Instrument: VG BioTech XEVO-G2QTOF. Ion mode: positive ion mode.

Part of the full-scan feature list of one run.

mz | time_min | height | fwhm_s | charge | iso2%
576.302 | 4.98 | 1.7e3 | 2 | 1 | -
211.171 | 4.98 | 8.8e2 | 2 | - | -
170.090 | 4.98 | 7.3e2 | 6 | - | -
440.189 | 4.98 | 1.8e3 | 1 | - | -
437.268 | 4.99 | 1.1e3 | 2 | - | -
825.423 | 4.99 | 7.9e2 | 1 | - | -
1466.710 | 4.99 | 1.9e3 | 2 | 1 | 37
737.331 | 4.99 | 1.2e3 | 3 | - | -
122.027 | 4.99 | 8.0e2 | 2 | - | -
221.195 | 4.99 | 6.4e2 | 1 | - | -
345.243 | 4.99 | 1.7e3 | 3 | - | -
405.278 | 4.99 | 1.5e3 | 3 | 1 | -
1467.686 | 4.99 | 9.7e2 | 1 | - | -
665.411 | 4.99 | 7.2e2 | 1 | - | -
336.181 | 4.99 | 6.8e2 | 1 | - | -
285.631 | 4.99 | 1.2e3 | 3 | - | -
735.307 | 4.99 | 8.7e2 | 1 | - | -
645.366 | 4.99 | 8.4e2 | 2 | - | -
1247.559 | 4.99 | 8.0e2 | 2 | 1 | -
367.123 | 4.99 | 7.6e2 | 1 | - | -
309.227 | 4.99 | 7.5e2 | 1 | - | -
205.072 | 4.99 | 1.9e3 | 5 | - | -
294.636 | 4.99 | 1.3e3 | 3 | - | -
807.413 | 4.99 | 7.5e2 | 2 | - | -
123.081 | 4.99 | 6.8e2 | 4 | - | -
1128.538 | 4.99 | 6.5e2 | 2 | - | -
627.290 | 5.00 | 1.6e3 | 3 | 1 | -
1467.738 | 5.00 | 1.4e3 | 1 | - | -
636.301 | 5.00 | 1.2e3 | 1 | 1 | -
111.020 | 5.00 | 7.3e2 | 2 | - | -
427.321 | 5.00 | 7.0e2 | 2 | - | -
576.290 | 5.00 | 1.1e3 | 1 | - | -
328.237 | 5.00 | 7.4e2 | 3 | - | -
367.126 | 5.00 | 6.5e2 | 1 | - | -
324.203 | 5.00 | 6.4e2 | 2 | - | -
825.440 | 5.00 | 9.2e2 | 2 | - | -
1042.535 | 5.00 | 9.0e2 | 1 | 1 | 28
219.172 | 5.00 | 8.4e2 | 1 | - | -
1467.713 | 5.00 | 1.1e3 | 1 | 1 | -
1406.659 | 5.00 | 1.0e3 | 1 | - | -
